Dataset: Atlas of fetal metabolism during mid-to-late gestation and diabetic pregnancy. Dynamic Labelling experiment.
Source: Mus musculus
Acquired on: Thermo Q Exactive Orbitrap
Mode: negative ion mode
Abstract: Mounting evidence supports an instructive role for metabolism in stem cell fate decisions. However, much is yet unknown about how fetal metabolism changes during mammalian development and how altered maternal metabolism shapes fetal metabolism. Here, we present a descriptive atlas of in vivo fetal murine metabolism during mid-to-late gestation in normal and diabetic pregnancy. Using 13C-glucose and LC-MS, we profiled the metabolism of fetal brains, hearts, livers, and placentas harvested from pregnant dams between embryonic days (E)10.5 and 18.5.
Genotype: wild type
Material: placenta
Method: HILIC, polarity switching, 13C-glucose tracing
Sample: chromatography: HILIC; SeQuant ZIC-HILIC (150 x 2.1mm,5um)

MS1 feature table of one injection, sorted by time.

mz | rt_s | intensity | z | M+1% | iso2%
156.950 | 19 | 8.5e3 | - | - | -
547.825 | 23 | 7.9e3 | - | - | -
167.052 | 26 | 1.9e4 | - | - | -
129.998 | 26 | 7.5e3 | - | - | -
210.112 | 26 | 7.4e3 | - | - | -
96.055 | 26 | 6.9e3 | - | - | -
262.144 | 30 | 9.1e3 | - | - | -
132.866 | 30 | 8.3e3 | - | - | -
614.798 | 30 | 7.4e3 | - | - | -
242.102 | 30 | 6.6e3 | - | - | -
177.077 | 33 | 9.4e3 | - | - | -
124.039 | 33 | 7.7e3 | - | - | -
661.787 | 33 | 7.3e3 | - | - | -
152.045 | 33 | 6.2e3 | - | - | -
351.888 | 36 | 1.0e4 | - | - | -
264.159 | 36 | 7.5e3 | - | - | -
159.101 | 40 | 7.1e3 | - | - | -
907.800 | 43 | 9.6e3 | - | - | -
108.055 | 43 | 9.5e3 | - | - | -
122.971 | 43 | 7.3e3 | - | - | -
173.117 | 46 | 8.7e3 | - | - | -
162.966 | 46 | 7.5e3 | - | - | -
381.025 | 46 | 6.7e3 | - | - | -
375.867 | 50 | 1.3e4 | - | - | -
693.758 | 50 | 9.5e3 | - | - | -
567.798 | 50 | 8.5e3 | - | - | -
243.086 | 50 | 8.0e3 | - | - | -
378.984 | 50 | 7.6e3 | - | - | -
109.984 | 53 | 8.3e3 | - | - | -
211.107 | 53 | 7.3e3 | - | - | -
259.105 | 53 | 7.2e3 | - | - | -
281.149 | 53 | 6.5e3 | - | - | -
382.205 | 53 | 5.9e3 | - | - | -
149.045 | 56 | 9.9e3 | - | - | -
560.810 | 56 | 9.2e3 | - | - | -
359.869 | 56 | 8.8e3 | - | - | -
404.870 | 56 | 8.1e3 | - | - | -
155.089 | 56 | 7.7e3 | - | - | -
253.905 | 56 | 7.2e3 | - | - | -
774.724 | 56 | 6.7e3 | - | - | -
215.055 | 60 | 7.2e3 | - | - | -
208.041 | 60 | 7.1e3 | - | - | -
833.274 | 60 | 7.1e3 | - | - | -
108.044 | 60 | 7.0e3 | - | - | -
124.006 | 60 | 6.4e3 | - | - | -
139.075 | 60 | 6.4e3 | - | - | -
108.020 | 63 | 9.0e3 | - | - | -
137.023 | 63 | 7.9e3 | - | - | -
113.023 | 63 | 6.8e3 | - | - | -
225.075 | 66 | 8.4e3 | - | - | -
235.180 | 66 | 8.0e3 | - | - | -
123.043 | 66 | 6.7e3 | - | - | -
341.177 | 66 | 6.6e3 | - | - | -
377.140 | 70 | 8.6e3 | - | - | -
197.092 | 70 | 6.5e3 | - | - | -
94.028 | 70 | 6.4e3 | - | - | -
331.892 | 73 | 9.3e3 | - | - | -
292.190 | 73 | 7.2e3 | - | - | -
229.070 | 73 | 7.0e3 | - | - | -
155.081 | 73 | 6.9e3 | - | - | -
155.033 | 73 | 6.8e3 | - | - | -
125.059 | 77 | 8.0e3 | - | - | -
140.984 | 77 | 7.3e3 | - | - | -
135.080 | 80 | 5.7e3 | - | - | -
118.950 | 83 | 1.9e4 | - | - | -
401.853 | 83 | 1.7e4 | - | - | -
604.780 | 83 | 9.8e3 | - | - | -
96.968 | 83 | 9.4e3 | - | - | -
330.998 | 83 | 8.4e3 | - | - | -
218.090 | 83 | 7.2e3 | - | - | -
164.045 | 83 | 6.4e3 | - | - | -
246.056 | 87 | 5.8e4 | - | - | -
392.853 | 87 | 5.3e4 | - | - | -
458.824 | 87 | 3.6e4 | - | - | -
295.889 | 87 | 2.3e4 | - | - | -
498.816 | 87 | 2.1e4 | - | - | -
460.821 | 87 | 1.4e4 | - | - | -
74.960 | 87 | 1.3e4 | - | - | -
220.917 | 87 | 1.2e4 | - | - | -
227.055 | 87 | 1.1e4 | - | - | -
224.011 | 90 | 1.9e4 | - | - | -
311.294 | 94 | 1.5e5 | - | - | -
246.897 | 94 | 1.2e5 | - | - | -
787.530 | 94 | 1.1e5 | - | - | -
180.925 | 94 | 7.2e4 | - | - | -
830.493 | 94 | 4.2e4 | - | - | -
354.857 | 94 | 2.4e4 | - | - | -
248.053 | 94 | 2.3e4 | - | - | -
297.278 | 97 | 1.2e5 | - | - | -
248.079 | 97 | 1.1e5 | - | - | -
286.889 | 97 | 9.4e4 | - | - | -
861.546 | 97 | 9.0e4 | - | - | -
352.860 | 97 | 8.9e4 | - | - | -
213.148 | 100 | 1.8e5 | - | - | -
762.504 | 100 | 1.7e5 | - | - | -
790.535 | 100 | 1.4e5 | 1 | 52 | -
722.510 | 100 | 1.4e5 | - | - | -
209.117 | 100 | 1.3e5 | - | - | -
766.535 | 100 | 1.1e5 | - | - | -
269.138 | 100 | 1.1e5 | - | - | -
249.148 | 100 | 9.1e4 | - | - | -
248.894 | 100 | 5.8e4 | - | - | -
221.153 | 100 | 5.3e4 | - | - | -
773.529 | 100 | 4.1e4 | - | - | -
239.127 | 100 | 3.8e4 | - | - | -
235.133 | 100 | 3.3e4 | - | - | -
359.185 | 103 | 1.5e5 | - | - | -
169.122 | 103 | 8.6e4 | - | - | -
199.132 | 103 | 6.4e4 | - | - | -
750.541 | 103 | 4.8e4 | - | - | -
774.539 | 103 | 4.3e4 | - | - | -
336.326 | 103 | 3.5e4 | - | - | -
118.898 | 103 | 3.4e4 | - | - | -
92.926 | 103 | 3.2e4 | - | - | -
868.566 | 106 | 1.8e5 | 1 | 53 | -
363.216 | 106 | 1.6e5 | - | - | -
223.027 | 106 | 1.6e5 | - | - | -
698.554 | 106 | 1.5e5 | - | - | -
200.128 | 106 | 1.3e5 | - | - | -
239.059 | 106 | 1.3e5 | - | - | -
894.581 | 106 | 1.2e5 | 1 | 34 | -
134.893 | 106 | 9.6e4 | - | - | -
185.117 | 106 | 9.4e4 | - | - | -
145.049 | 106 | 8.3e4 | - | - | -
355.166 | 106 | 7.0e4 | - | - | -
167.106 | 106 | 3.8e4 | - | - | -
125.095 | 106 | 3.2e4 | - | - | -
207.137 | 106 | 3.1e4 | - | - | -
792.536 | 109 | 1.8e5 | 1 | 38 | -
119.049 | 109 | 1.7e5 | - | - | -
431.132 | 109 | 1.3e5 | - | - | -
159.101 | 109 | 1.2e5 | - | - | -
211.133 | 109 | 1.2e5 | - | - | -
156.101 | 109 | 1.1e5 | - | - | -
210.148 | 109 | 1.0e5 | - | - | -
308.222 | 109 | 1.0e5 | - | - | -
283.190 | 109 | 9.5e4 | - | - | -
141.090 | 109 | 8.0e4 | - | - | -
182.117 | 109 | 6.7e4 | - | - | -
536.501 | 109 | 4.2e4 | - | - | -
182.922 | 109 | 2.6e4 | - | - | -
171.101 | 112 | 1.6e5 | - | - | -
616.468 | 112 | 1.3e5 | - | - | -
151.038 | 112 | 8.8e4 | - | - | -
142.086 | 112 | 5.0e4 | - | - | -
213.112 | 112 | 3.1e4 | - | - | -
184.133 | 115 | 9.5e4 | - | - | -
183.101 | 115 | 9.1e4 | - | - | -
365.231 | 115 | 8.9e4 | - | - | -
155.070 | 115 | 8.8e4 | - | - | -
199.096 | 115 | 7.4e4 | - | - | -
269.174 | 115 | 6.0e4 | - | - | -
165.018 | 115 | 5.4e4 | - | - | -
187.096 | 115 | 5.4e4 | - | - | -
196.133 | 115 | 4.0e4 | - | - | -
157.085 | 118 | 1.4e5 | - | - | -
381.202 | 118 | 9.9e4 | - | - | -
482.117 | 118 | 8.0e4 | - | - | -
173.117 | 118 | 7.5e4 | - | - | -
99.044 | 118 | 6.4e4 | - | - | -
213.076 | 118 | 3.2e4 | - | - | -
139.075 | 118 | 3.0e4 | - | - | -
203.091 | 118 | 2.5e4 | - | - | -
136.039 | 121 | 1.8e5 | - | - | -
197.153 | 121 | 1.2e5 | - | - | -
347.221 | 121 | 1.2e5 | - | - | -
107.049 | 121 | 8.0e4 | - | - | -
201.112 | 121 | 7.1e4 | - | - | -
173.080 | 121 | 6.1e4 | - | - | -
169.085 | 121 | 4.5e4 | - | - | -
120.044 | 121 | 4.3e4 | - | - | -
226.107 | 121 | 3.9e4 | - | - | -
201.075 | 121 | 3.4e4 | - | - | -
116.927 | 124 | 1.7e5 | - | - | -
93.033 | 124 | 1.5e5 | - | - | -
142.049 | 124 | 1.3e5 | - | - | -
451.088 | 124 | 1.2e5 | - | - | -
144.044 | 124 | 1.0e5 | - | - | -
258.145 | 124 | 9.6e4 | - | - | -
469.098 | 124 | 8.8e4 | - | - | -
251.102 | 124 | 8.7e4 | - | - | -
188.034 | 124 | 8.6e4 | - | - | -
149.026 | 124 | 8.1e4 | - | - | -
209.089 | 124 | 7.6e4 | - | - | -
152.070 | 124 | 6.3e4 | - | - | -
243.134 | 124 | 6.0e4 | - | - | -
166.045 | 124 | 3.5e4 | - | - | -
166.059 | 124 | 3.3e4 | - | - | -
159.065 | 124 | 3.2e4 | - | - | -
440.858 | 128 | 1.9e5 | - | - | -
277.923 | 128 | 1.7e5 | - | - | -
312.913 | 128 | 1.1e5 | - | - | -
268.923 | 128 | 9.0e4 | - | - | -
417.973 | 128 | 6.8e4 | - | - | -
144.974 | 128 | 5.0e4 | - | - | -
253.129 | 128 | 3.8e4 | - | - | -
167.052 | 128 | 2.6e4 | - | - | -
99.924 | 128 | 2.5e4 | - | - | -
118.049 | 128 | 2.1e4 | - | - | -
178.053 | 128 | 2.1e4 | - | - | -
489.851 | 128 | 1.9e4 | - | - | -
377.981 | 131 | 8.5e4 | - | - | -
240.084 | 131 | 7.2e4 | - | - | -
589.908 | 131 | 4.5e4 | - | - | -
523.937 | 131 | 4.1e4 | - | - | -
166.060 | 131 | 3.9e4 | - | - | -
629.901 | 131 | 3.4e4 | - | - | -
695.872 | 131 | 2.4e4 | - | - | -
262.066 | 131 | 2.3e4 | - | - | -
210.079 | 131 | 2.2e4 | - | - | -
408.852 | 131 | 1.7e4 | - | - | -
466.966 | 131 | 1.6e4 | - | - | -
134.971 | 131 | 1.6e4 | - | - | -
144.055 | 131 | 1.3e4 | - | - | -
840.695 | 131 | 1.3e4 | - | - | -
154.946 | 134 | 7.9e4 | - | - | -
343.895 | 134 | 7.9e4 | - | - | -
337.037 | 134 | 4.7e4 | - | - | -
105.044 | 134 | 3.2e4 | - | - | -
241.072 | 134 | 1.7e4 | - | - | -
359.889 | 134 | 1.3e4 | - | - | -
359.868 | 134 | 1.0e4 | - | - | -
474.845 | 134 | 9.3e3 | - | - | -
172.956 | 137 | 1.1e5 | - | - | -
483.945 | 137 | 5.1e4 | - | - | -
177.021 | 137 | 5.0e4 | - | - | -
109.028 | 137 | 4.2e4 | - | - | -
166.047 | 137 | 2.7e4 | - | - | -
74.989 | 137 | 2.4e4 | - | - | -
197.021 | 137 | 2.1e4 | - | - | -
107.043 | 137 | 1.8e4 | - | - | -
156.011 | 137 | 1.4e4 | - | - | -
255.096 | 137 | 1.2e4 | - | - | -
146.071 | 137 | 1.1e4 | - | - | -
252.086 | 141 | 3.6e4 | - | - | -
203.018 | 141 | 1.9e4 | - | - | -
228.050 | 141 | 1.5e4 | - | - | -
158.044 | 141 | 1.5e4 | - | - | -
434.853 | 141 | 1.4e4 | - | - | -
222.076 | 141 | 1.4e4 | - | - | -
243.080 | 141 | 1.3e4 | - | - | -
337.200 | 141 | 1.3e4 | - | - | -
192.032 | 141 | 1.3e4 | - | - | -
202.049 | 145 | 1.3e5 | - | - | -
361.002 | 145 | 1.8e4 | - | - | -
120.995 | 145 | 1.4e4 | - | - | -
296.081 | 145 | 1.4e4 | - | - | -
177.090 | 145 | 1.3e4 | - | - | -
447.207 | 145 | 1.2e4 | - | - | -
562.796 | 145 | 1.2e4 | - | - | -
124.990 | 148 | 1.2e5 | - | - | -
114.935 | 148 | 7.1e4 | - | - | -
211.014 | 148 | 4.5e4 | - | - | -
127.050 | 148 | 3.4e4 | - | - | -
96.959 | 148 | 2.8e4 | - | - | -
116.933 | 148 | 2.4e4 | - | - | -
190.036 | 148 | 2.2e4 | - | - | -
130.930 | 148 | 1.6e4 | - | - | -
132.866 | 148 | 1.5e4 | - | - | -
95.023 | 148 | 1.4e4 | - | - | -
282.909 | 148 | 1.2e4 | - | - | -
338.960 | 148 | 9.7e3 | - | - | -
224.082 | 148 | 9.6e3 | - | - | -
241.082 | 152 | 3.9e4 | - | - | -
232.996 | 152 | 2.3e4 | - | - | -
198.039 | 152 | 1.9e4 | - | - | -
191.028 | 152 | 1.5e4 | - | - | -
163.111 | 152 | 8.8e3 | - | - | -
123.055 | 155 | 3.5e4 | - | - | -
263.064 | 155 | 1.0e4 | - | - | -
242.175 | 155 | 9.6e3 | - | - | -
150.000 | 155 | 7.7e3 | - | - | -
164.985 | 159 | 6.1e4 | - | - | -
226.047 | 159 | 2.8e4 | - | - | -
158.059 | 159 | 2.0e4 | - | - | -
156.048 | 159 | 1.2e4 | - | - | -
109.940 | 159 | 1.1e4 | - | - | -
149.034 | 159 | 1.1e4 | - | - | -
182.987 | 159 | 9.3e3 | - | - | -
132.011 | 162 | 1.3e5 | - | - | -
227.996 | 162 | 2.0e4 | - | - | -
277.058 | 162 | 1.7e4 | - | - | -
153.993 | 162 | 1.3e4 | - | - | -
261.043 | 162 | 1.3e4 | - | - | -
94.982 | 162 | 1.0e4 | - | - | -
269.102 | 162 | 1.0e4 | - | - | -
116.919 | 162 | 9.5e3 | - | - | -
185.963 | 162 | 9.3e3 | - | - | -
125.034 | 165 | 1.9e5 | - | - | -
151.050 | 165 | 1.0e5 | - | - | -
180.925 | 165 | 4.5e4 | - | - | -
352.860 | 165 | 4.0e4 | - | - | -
417.178 | 165 | 1.4e4 | - | - | -
96.983 | 165 | 1.2e4 | - | - | -
189.970 | 165 | 1.1e4 | - | - | -
83.012 | 165 | 9.1e3 | - | - | -
180.032 | 169 | 5.3e4 | - | - | -
107.049 | 169 | 3.6e4 | - | - | -
208.027 | 169 | 3.3e4 | - | - | -
196.063 | 169 | 1.9e4 | - | - | -
295.889 | 169 | 1.5e4 | - | - | -
136.990 | 169 | 1.4e4 | - | - | -
136.006 | 169 | 1.3e4 | - | - | -
260.128 | 169 | 1.2e4 | - | - | -
246.897 | 172 | 8.4e4 | - | - | -
154.997 | 172 | 6.5e4 | - | - | -
113.034 | 172 | 5.9e4 | - | - | -
179.033 | 172 | 4.3e4 | - | - | -
248.894 | 172 | 2.7e4 | - | - | -
288.886 | 172 | 1.9e4 | - | - | -
369.968 | 172 | 1.4e4 | - | - | -
134.893 | 172 | 1.2e4 | - | - | -
286.889 | 176 | 5.0e4 | - | - | -
143.045 | 176 | 3.7e4 | - | - | -
182.922 | 176 | 1.7e4 | - | - | -
144.028 | 176 | 1.6e4 | - | - | -
92.926 | 176 | 1.6e4 | - | - | -
122.023 | 176 | 1.5e4 | - | - | -
189.925 | 176 | 1.3e4 | - | - | -
240.142 | 176 | 1.0e4 | - | - | -
124.039 | 176 | 9.5e3 | - | - | -
74.960 | 176 | 9.0e3 | - | - | -
208.933 | 176 | 8.7e3 | - | - | -
419.062 | 176 | 8.3e3 | - | - | -
160.060 | 179 | 1.9e5 | 1 | 9 | -
88.039 | 179 | 8.5e4 | - | - | -
111.055 | 179 | 3.1e4 | - | - | -
185.055 | 179 | 3.0e4 | - | - | -
163.070 | 179 | 2.5e4 | - | - | -
139.050 | 179 | 1.4e4 | - | - | -
83.961 | 179 | 1.3e4 | - | - | -
187.083 | 179 | 1.3e4 | - | - | -
94.976 | 179 | 1.1e4 | - | - | -
498.816 | 179 | 9.5e3 | - | - | -
121.064 | 179 | 9.3e3 | - | - | -
177.076 | 179 | 7.3e3 | - | - | -
263.043 | 182 | 7.1e4 | - | - | -
227.066 | 182 | 6.4e4 | 1 | 24 | -
129.018 | 182 | 6.3e4 | - | - | -
392.853 | 182 | 2.9e4 | - | - | -
133.049 | 182 | 2.9e4 | - | - | -
265.040 | 182 | 2.6e4 | - | - | -
231.043 | 182 | 2.3e4 | - | - | -
224.011 | 182 | 2.2e4 | - | - | -
100.002 | 182 | 1.6e4 | - | - | -
202.071 | 182 | 1.1e4 | - | - | -
78.965 | 182 | 1.0e4 | - | - | -
110.974 | 186 | 1.8e5 | - | - | -
164.001 | 186 | 2.3e4 | - | - | -
215.066 | 186 | 2.0e4 | - | - | -
191.074 | 186 | 2.0e4 | - | - | -
458.824 | 186 | 1.9e4 | - | - | -
184.060 | 186 | 1.8e4 | - | - | -
293.963 | 186 | 1.5e4 | - | - | -
243.079 | 186 | 1.4e4 | - | - | -
208.096 | 186 | 1.2e4 | - | - | -
394.849 | 186 | 1.0e4 | - | - | -
189.002 | 189 | 5.0e4 | - | - | -
238.086 | 189 | 4.3e4 | - | - | -
174.054 | 189 | 2.9e4 | - | - | -
126.903 | 189 | 2.3e4 | - | - | -
180.040 | 189 | 2.3e4 | - | - | -
249.048 | 189 | 2.1e4 | - | - | -
293.897 | 189 | 1.3e4 | - | - | -
135.043 | 192 | 7.7e4 | - | - | -
187.998 | 192 | 6.4e4 | - | - | -
149.045 | 192 | 4.9e4 | - | - | -
279.067 | 192 | 4.0e4 | - | - | -
119.049 | 192 | 4.0e4 | - | - | -
159.028 | 192 | 3.1e4 | - | - | -
248.053 | 192 | 2.9e4 | - | - | -
203.102 | 192 | 2.8e4 | - | - | -
152.034 | 192 | 2.3e4 | - | - | -
308.124 | 192 | 1.7e4 | - | - | -
194.096 | 192 | 1.3e4 | - | - | -
190.070 | 195 | 1.6e5 | - | - | -
89.031 | 195 | 1.5e5 | - | - | -
222.029 | 195 | 4.9e4 | - | - | -
253.085 | 195 | 3.2e4 | - | - | -
255.087 | 195 | 3.2e4 | - | - | -
150.066 | 195 | 3.1e4 | - | - | -
149.054 | 195 | 2.8e4 | - | - | -
221.011 | 199 | 1.5e5 | - | - | -
224.021 | 199 | 8.7e4 | - | - | -
163.038 | 199 | 8.6e4 | - | - | -
193.081 | 199 | 5.3e4 | - | - | -
302.065 | 199 | 4.1e4 | - | - | -
92.029 | 202 | 1.5e5 | - | - | -
178.016 | 202 | 1.0e5 | - | - | -
92.042 | 202 | 6.6e4 | - | - | -
199.036 | 202 | 5.4e4 | - | - | -
351.131 | 202 | 5.1e4 | - | - | -
203.031 | 202 | 4.9e4 | - | - | -
288.070 | 202 | 4.1e4 | - | - | -
276.084 | 202 | 4.0e4 | - | - | -
72.992 | 202 | 3.6e4 | - | - | -
84.008 | 202 | 2.8e4 | - | - | -
200.060 | 202 | 2.3e4 | - | - | -
89.017 | 205 | 1.9e5 | - | - | -
201.056 | 205 | 8.8e4 | - | - | -
